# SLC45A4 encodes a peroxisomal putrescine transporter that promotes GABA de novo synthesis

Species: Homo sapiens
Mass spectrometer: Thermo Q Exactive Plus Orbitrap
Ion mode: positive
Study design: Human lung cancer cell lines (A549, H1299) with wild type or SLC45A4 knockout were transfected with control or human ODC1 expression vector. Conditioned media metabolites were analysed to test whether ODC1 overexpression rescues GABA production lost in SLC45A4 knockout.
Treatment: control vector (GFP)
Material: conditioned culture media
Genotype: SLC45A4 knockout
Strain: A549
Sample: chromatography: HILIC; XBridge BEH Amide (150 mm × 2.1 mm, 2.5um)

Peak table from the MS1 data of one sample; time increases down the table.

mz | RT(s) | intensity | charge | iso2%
205.033 | 362 | 1.0e5 | - | -
182.978 | 362 | 9.1e4 | - | -
203.934 | 362 | 7.1e4 | - | -
422.987 | 362 | 4.4e4 | - | -
230.989 | 362 | 4.3e4 | - | -
254.005 | 363 | 6.0e4 | - | -
231.084 | 363 | 1.7e5 | - | -
275.110 | 364 | 1.8e5 | - | -
151.197 | 364 | 1.5e5 | - | -
160.181 | 364 | 8.3e4 | - | -
147.162 | 364 | 4.1e4 | - | -
319.136 | 364 | 1.0e5 | - | -
135.176 | 364 | 3.9e4 | - | -
302.974 | 364 | 1.2e5 | - | -
340.882 | 364 | 1.0e5 | - | -
526.883 | 364 | 7.9e4 | - | -
229.962 | 364 | 7.5e4 | - | -
617.886 | 364 | 6.5e4 | - | -
227.187 | 364 | 6.1e4 | - | -
323.929 | 364 | 5.6e4 | - | -
253.924 | 364 | 5.0e4 | - | -
87.067 | 364 | 4.0e4 | - | -
155.964 | 365 | 1.4e5 | - | -
524.904 | 365 | 1.3e5 | - | -
333.152 | 365 | 1.1e5 | - | -
358.918 | 365 | 1.0e5 | - | -
402.882 | 365 | 1.0e5 | - | -
242.962 | 365 | 1.0e5 | - | -
89.116 | 365 | 8.3e4 | - | -
464.883 | 365 | 7.9e4 | - | -
237.967 | 365 | 7.6e4 | - | -
486.864 | 365 | 7.3e4 | - | -
224.881 | 365 | 7.2e4 | - | -
316.934 | 365 | 6.4e4 | - | -
228.120 | 365 | 6.0e4 | - | -
345.911 | 365 | 4.4e4 | - | -
286.943 | 365 | 4.3e4 | - | -
82.053 | 365 | 4.2e4 | - | -
400.903 | 365 | 1.4e5 | - | -
241.116 | 365 | 1.2e5 | - | -
546.886 | 365 | 1.0e5 | - | -
245.136 | 365 | 8.5e4 | - | -
548.865 | 365 | 7.5e4 | - | -
215.978 | 365 | 6.4e4 | - | -
366.139 | 365 | 1.8e5 | - | -
242.100 | 365 | 1.5e5 | - | -
252.928 | 365 | 1.4e5 | - | -
156.088 | 365 | 1.4e5 | - | -
172.058 | 365 | 1.3e5 | - | -
241.973 | 365 | 1.0e5 | - | -
212.936 | 365 | 9.2e4 | - | -
201.110 | 365 | 5.8e4 | - | -
399.178 | 366 | 1.9e5 | - | -
338.108 | 366 | 1.2e5 | - | -
422.885 | 366 | 9.2e4 | - | -
300.113 | 366 | 7.8e4 | - | -
156.042 | 366 | 2.0e5 | - | -
599.853 | 366 | 1.8e5 | - | -
462.903 | 366 | 1.5e5 | - | -
438.942 | 366 | 1.4e5 | - | -
544.906 | 366 | 1.3e5 | - | -
197.090 | 366 | 1.2e5 | - | -
177.038 | 366 | 9.8e4 | - | -
308.933 | 366 | 9.7e4 | - | -
484.885 | 366 | 8.5e4 | - | -
313.235 | 366 | 8.2e4 | - | -
626.909 | 366 | 1.9e5 | - | -
628.886 | 366 | 1.5e5 | - | -
482.906 | 366 | 1.3e5 | - | -
286.126 | 366 | 1.3e5 | - | -
233.099 | 366 | 1.3e5 | - | -
438.916 | 366 | 1.2e5 | - | -
331.209 | 366 | 1.2e5 | - | -
356.913 | 366 | 1.0e5 | - | -
287.146 | 366 | 9.6e4 | - | -
120.987 | 366 | 9.0e4 | - | -
141.113 | 366 | 8.7e4 | - | -
441.297 | 366 | 8.5e4 | - | -
377.215 | 366 | 7.2e4 | - | -
128.907 | 366 | 6.5e4 | - | -
135.003 | 367 | 1.9e5 | - | -
604.923 | 367 | 1.5e5 | - | -
526.964 | 367 | 1.1e5 | - | -
648.891 | 367 | 1.0e5 | - | -
157.083 | 367 | 8.8e4 | - | -
225.205 | 367 | 1.6e5 | - | -
189.073 | 367 | 1.5e5 | - | -
262.113 | 367 | 9.9e4 | - | -
163.112 | 367 | 9.1e4 | - | -
730.894 | 367 | 6.9e4 | - | -
656.913 | 367 | 2.0e5 | - | -
522.951 | 367 | 1.6e5 | - | -
586.890 | 367 | 1.4e5 | - | -
668.892 | 367 | 1.2e5 | - | -
304.074 | 367 | 1.2e5 | - | -
614.955 | 367 | 1.1e5 | - | -
541.951 | 368 | 1.8e5 | - | -
672.996 | 368 | 1.5e5 | - | -
739.906 | 368 | 1.2e5 | - | -
259.115 | 368 | 1.1e5 | - | -
530.982 | 368 | 1.1e5 | - | -
690.937 | 368 | 1.0e5 | - | -
493.013 | 368 | 9.8e4 | - | -
465.207 | 368 | 1.9e5 | - | -
727.934 | 368 | 1.5e5 | - | -
686.436 | 368 | 2.0e5 | - | -
498.990 | 368 | 1.8e5 | - | -
437.235 | 368 | 1.7e5 | - | -
322.970 | 368 | 1.3e5 | - | -
891.441 | 368 | 1.3e5 | - | -
252.980 | 368 | 1.3e5 | - | -
745.643 | 368 | 9.3e4 | - | -
358.945 | 368 | 1.8e5 | - | -
361.234 | 368 | 1.5e5 | - | -
419.970 | 368 | 1.4e5 | - | -
745.613 | 368 | 1.3e5 | - | -
486.975 | 368 | 1.3e5 | - | -
679.514 | 368 | 1.3e5 | - | -
604.954 | 368 | 1.1e5 | - | -
954.921 | 368 | 8.8e4 | - | -
830.950 | 369 | 1.7e5 | - | -
487.189 | 369 | 1.1e5 | - | -
914.901 | 369 | 1.0e5 | - | -
148.023 | 369 | 1.4e5 | - | -
212.004 | 369 | 1.1e5 | - | -
191.115 | 369 | 1.0e5 | - | -
984.924 | 369 | 9.1e4 | - | -
256.987 | 369 | 2.0e5 | - | -
727.928 | 369 | 2.0e5 | - | -
132.003 | 369 | 1.9e5 | - | -
789.948 | 369 | 1.8e5 | - | -
850.441 | 369 | 1.5e5 | - | -
772.941 | 369 | 1.1e5 | - | -
810.917 | 370 | 2.0e5 | - | -
993.008 | 370 | 1.7e5 | - | -
301.141 | 370 | 1.5e5 | - | -
888.993 | 370 | 1.4e5 | - | -
580.993 | 370 | 1.3e5 | - | -
123.003 | 370 | 1.3e5 | - | -
573.464 | 370 | 1.2e5 | - | -
353.976 | 370 | 1.2e5 | - | -
556.009 | 370 | 1.7e5 | - | -
584.943 | 370 | 1.7e5 | - | -
920.463 | 370 | 1.6e5 | - | -
518.989 | 370 | 1.6e5 | - | -
543.998 | 370 | 1.6e5 | - | -
147.998 | 370 | 1.5e5 | - | -
404.973 | 370 | 1.5e5 | - | -
847.991 | 370 | 1.4e5 | - | -
502.940 | 370 | 1.4e5 | - | -
308.990 | 370 | 1.2e5 | - | -
742.966 | 370 | 1.1e5 | - | -
861.920 | 370 | 2.0e5 | - | -
458.970 | 370 | 2.0e5 | - | -
351.210 | 370 | 1.8e5 | - | -
953.950 | 370 | 1.8e5 | - | -
411.010 | 370 | 1.6e5 | - | -
900.973 | 370 | 1.5e5 | - | -
814.498 | 370 | 1.4e5 | - | -
801.929 | 370 | 1.4e5 | - | -
117.102 | 370 | 1.4e5 | - | -
433.290 | 370 | 1.1e5 | - | -
440.948 | 370 | 1.1e5 | - | -
74.889 | 370 | 9.6e4 | - | -
147.016 | 370 | 8.4e4 | - | -
615.912 | 371 | 2.0e5 | - | -
960.963 | 371 | 2.0e5 | 2 | -
896.001 | 371 | 1.8e5 | - | -
802.017 | 371 | 1.8e5 | - | -
80.948 | 371 | 1.8e5 | - | -
631.004 | 371 | 1.8e5 | - | -
563.432 | 371 | 1.5e5 | - | -
943.921 | 371 | 1.5e5 | - | -
830.950 | 371 | 1.3e5 | - | -
672.996 | 371 | 1.2e5 | - | -
326.957 | 371 | 1.0e5 | - | -
554.999 | 371 | 9.7e4 | - | -
705.955 | 371 | 1.8e5 | - | -
645.434 | 371 | 1.8e5 | - | -
672.004 | 371 | 1.8e5 | - | -
908.483 | 371 | 1.7e5 | - | -
934.966 | 371 | 1.7e5 | - | -
821.420 | 371 | 1.2e5 | - | -
389.229 | 371 | 1.2e5 | - | -
432.713 | 371 | 1.1e5 | - | -
602.948 | 371 | 1.7e5 | - | -
350.789 | 371 | 1.4e5 | - | -
955.904 | 371 | 1.3e5 | - | -
229.068 | 372 | 9.7e4 | - | -
809.938 | 372 | 1.7e5 | - | -
604.433 | 372 | 2.0e5 | - | -
580.974 | 372 | 1.3e5 | - | -
225.205 | 372 | 1.2e5 | - | -
92.037 | 372 | 1.1e5 | - | -
388.254 | 372 | 1.0e5 | - | -
173.983 | 372 | 1.5e5 | - | -
284.993 | 372 | 1.2e5 | - | -
141.114 | 372 | 1.1e5 | - | -
106.046 | 372 | 9.5e4 | - | -
82.027 | 373 | 2.0e5 | - | -
952.941 | 373 | 1.7e5 | - | -
492.908 | 373 | 1.6e5 | - | -
809.440 | 373 | 1.6e5 | - | -
719.928 | 373 | 1.2e5 | - | -
522.430 | 373 | 1.2e5 | - | -
266.892 | 373 | 1.2e5 | - | -
105.015 | 373 | 1.0e5 | - | -
345.204 | 373 | 9.3e4 | - | -
522.949 | 373 | 8.2e4 | - | -
674.946 | 373 | 1.8e5 | - | -
251.952 | 373 | 1.7e5 | - | -
608.935 | 373 | 1.2e5 | - | -
739.905 | 373 | 1.8e5 | - | -
564.909 | 373 | 1.7e5 | - | -
222.071 | 373 | 1.7e5 | - | -
526.964 | 373 | 1.2e5 | - | -
212.004 | 373 | 1.2e5 | - | -
408.960 | 373 | 1.1e5 | - | -
285.142 | 373 | 9.0e4 | - | -
321.950 | 374 | 1.7e5 | - | -
668.893 | 374 | 1.5e5 | - | -
377.945 | 374 | 1.5e5 | - | -
187.046 | 374 | 1.2e5 | - | -
322.970 | 374 | 1.2e5 | - | -
520.920 | 374 | 1.1e5 | - | -
333.955 | 374 | 1.1e5 | - | -
581.950 | 374 | 9.4e4 | - | -
574.910 | 374 | 1.9e5 | - | -
832.899 | 374 | 1.5e5 | - | -
331.209 | 374 | 1.4e5 | - | -
511.928 | 374 | 1.2e5 | - | -
498.972 | 374 | 1.1e5 | - | -
790.915 | 374 | 1.0e5 | - | -
493.013 | 374 | 9.7e4 | - | -
350.797 | 374 | 8.5e4 | - | -
191.115 | 374 | 9.6e4 | - | -
263.985 | 374 | 7.0e4 | - | -
189.970 | 375 | 1.7e5 | - | -
438.916 | 375 | 1.6e5 | - | -
608.966 | 375 | 8.1e4 | - | -
413.266 | 375 | 7.1e4 | - | -
208.044 | 375 | 1.6e5 | - | -
586.890 | 375 | 1.5e5 | - | -
730.894 | 375 | 1.3e5 | - | -
532.952 | 375 | 1.2e5 | - | -
277.089 | 375 | 1.2e5 | - | -
501.974 | 375 | 1.1e5 | - | -
440.948 | 375 | 9.6e4 | - | -
120.987 | 375 | 8.9e4 | - | -
526.932 | 375 | 8.3e4 | - | -
441.297 | 375 | 8.2e4 | - | -
520.968 | 375 | 5.5e4 | - | -
482.906 | 375 | 1.7e5 | - | -
259.115 | 375 | 1.3e5 | - | -
189.073 | 375 | 1.3e5 | - | -
286.126 | 375 | 1.0e5 | - | -
263.997 | 375 | 5.6e4 | - | -
156.042 | 376 | 1.4e5 | - | -
237.967 | 376 | 1.1e5 | - | -
389.230 | 376 | 1.1e5 | - | -
385.210 | 376 | 1.0e5 | - | -
399.178 | 376 | 9.4e4 | - | -
271.115 | 376 | 7.4e4 | - | -
377.178 | 376 | 6.6e4 | - | -
442.927 | 376 | 6.5e4 | - | -
130.958 | 376 | 2.0e5 | - | -
438.942 | 376 | 1.8e5 | - | -
544.907 | 376 | 1.7e5 | - | -
242.100 | 376 | 1.5e5 | - | -
648.891 | 376 | 1.2e5 | - | -
262.134 | 376 | 1.1e5 | - | -
301.141 | 376 | 1.1e5 | - | -
177.038 | 376 | 8.4e4 | - | -
236.933 | 376 | 7.6e4 | - | -
211.960 | 376 | 7.0e4 | - | -
308.933 | 376 | 6.9e4 | - | -
405.186 | 376 | 6.9e4 | - | -
180.087 | 376 | 6.5e4 | - | -
176.054 | 376 | 1.9e5 | - | -
708.912 | 376 | 1.3e5 | - | -
186.912 | 376 | 2.0e5 | - | -
177.134 | 376 | 1.7e5 | - | -
245.136 | 376 | 9.1e4 | - | -
484.885 | 376 | 8.2e4 | - | -
129.000 | 376 | 7.5e4 | - | -
606.906 | 376 | 6.8e4 | - | -
104.107 | 377 | 1.4e5 | - | -
630.867 | 377 | 8.9e4 | - | -
244.910 | 377 | 6.9e4 | - | -
202.077 | 377 | 5.8e4 | - | -
295.956 | 377 | 5.1e4 | - | -
524.904 | 377 | 1.6e5 | - | -
504.888 | 377 | 1.1e5 | - | -
157.084 | 377 | 1.0e5 | - | -
617.886 | 377 | 7.6e4 | - | -
231.120 | 377 | 7.4e4 | - | -
295.934 | 377 | 7.1e4 | - | -
252.953 | 377 | 6.1e4 | - | -
172.058 | 377 | 1.5e5 | - | -
422.885 | 377 | 1.3e5 | - | -
546.885 | 377 | 1.1e5 | - | -
241.116 | 377 | 1.1e5 | - | -
446.956 | 377 | 6.5e4 | - | -
242.962 | 377 | 6.5e4 | - | -
227.187 | 377 | 5.5e4 | - | -
614.954 | 377 | 5.4e4 | - | -
400.903 | 378 | 1.8e5 | - | -
233.099 | 378 | 1.5e5 | - | -
269.209 | 378 | 7.7e4 | - | -
199.094 | 378 | 6.8e4 | - | -
315.178 | 378 | 5.1e4 | - | -
268.915 | 378 | 5.1e4 | - | -
462.903 | 378 | 1.8e5 | - | -
356.913 | 378 | 1.3e5 | - | -
313.235 | 378 | 1.1e5 | - | -
628.888 | 378 | 1.1e5 | - | -
464.883 | 378 | 1.1e5 | - | -
241.973 | 378 | 1.0e5 | - | -
360.924 | 378 | 8.1e4 | - | -
187.094 | 378 | 5.6e4 | - | -
134.118 | 378 | 4.8e4 | - | -
175.009 | 378 | 4.7e4 | - | -
548.865 | 378 | 1.2e5 | - | -
228.121 | 378 | 7.6e4 | - | -
243.120 | 378 | 7.3e4 | - | -
215.978 | 378 | 6.5e4 | - | -
289.162 | 378 | 6.3e4 | - | -
306.884 | 378 | 5.6e4 | - | -
487.189 | 378 | 5.4e4 | - | -
252.928 | 379 | 1.5e5 | - | -
340.882 | 379 | 1.4e5 | - | -
632.847 | 379 | 8.8e4 | - | -
290.853 | 379 | 6.0e4 | - | -
223.008 | 379 | 5.5e4 | - | -
119.086 | 379 | 4.7e4 | - | -
274.936 | 379 | 1.3e5 | - | -
323.002 | 379 | 6.1e4 | - | -
257.136 | 379 | 5.1e4 | - | -
716.828 | 379 | 4.9e4 | - | -
212.936 | 379 | 1.3e5 | - | -
273.095 | 379 | 8.8e4 | - | -
486.864 | 380 | 9.6e4 | - | -
570.847 | 380 | 6.8e4 | - | -
377.214 | 380 | 5.6e4 | - | -
608.886 | 380 | 4.9e4 | - | -
204.220 | 380 | 4.7e4 | - | -
402.883 | 380 | 1.6e5 | - | -
358.918 | 380 | 1.4e5 | - | -
302.974 | 380 | 1.3e5 | - | -
526.883 | 380 | 1.3e5 | - | -
229.962 | 380 | 8.0e4 | - | -
424.864 | 380 | 6.1e4 | - | -
323.929 | 380 | 6.0e4 | - | -
577.871 | 380 | 5.5e4 | - | -
246.103 | 380 | 5.4e4 | - | -
265.177 | 380 | 1.5e5 | - | -
181.170 | 380 | 1.2e5 | - | -
153.206 | 380 | 6.5e4 | - | -
380.874 | 380 | 4.9e4 | - | -
151.197 | 381 | 1.4e5 | - | -
144.927 | 381 | 1.4e5 | - | -
150.179 | 381 | 1.3e5 | - | -
123.100 | 381 | 5.0e4 | - | -
286.942 | 381 | 4.9e4 | - | -
282.118 | 381 | 4.4e4 | - | -
155.964 | 381 | 1.7e5 | - | -
124.097 | 381 | 3.9e4 | - | -
112.112 | 382 | 1.5e5 | - | -
160.181 | 382 | 8.5e4 | - | -
239.947 | 382 | 7.7e4 | - | -
319.895 | 382 | 5.0e4 | - | -
319.136 | 382 | 9.0e4 | - | -
100.051 | 382 | 6.4e4 | - | -
222.170 | 383 | 3.8e4 | - | -
185.165 | 383 | 3.7e4 | - | -
206.027 | 384 | 1.1e5 | - | -
345.911 | 384 | 5.2e4 | - | -
275.110 | 384 | 1.5e5 | - | -
253.924 | 384 | 5.5e4 | - | -
363.162 | 384 | 4.9e4 | - | -
224.881 | 384 | 9.6e4 | - | -
279.939 | 385 | 4.5e4 | - | -
562.343 | 385 | 4.0e4 | - | -
184.889 | 385 | 1.8e5 | - | -
215.223 | 385 | 4.2e4 | - | -
135.176 | 386 | 3.7e4 | - | -
155.081 | 388 | 4.9e4 | - | -
203.976 | 388 | 4.7e4 | - | -
94.066 | 391 | 3.8e4 | - | -
119.086 | 391 | 4.4e4 | - | -
419.275 | 395 | 1.6e5 | - | -
198.149 | 395 | 3.8e4 | - | -
258.033 | 395 | 3.8e4 | - | -
247.885 | 395 | 5.8e4 | - | -
166.098 | 395 | 4.0e4 | - | -
401.207 | 396 | 9.0e4 | - | -
204.994 | 396 | 5.0e4 | - | -
177.143 | 396 | 3.8e4 | - | -
176.029 | 396 | 6.0e4 | - | -
392.288 | 396 | 3.8e4 | - | -
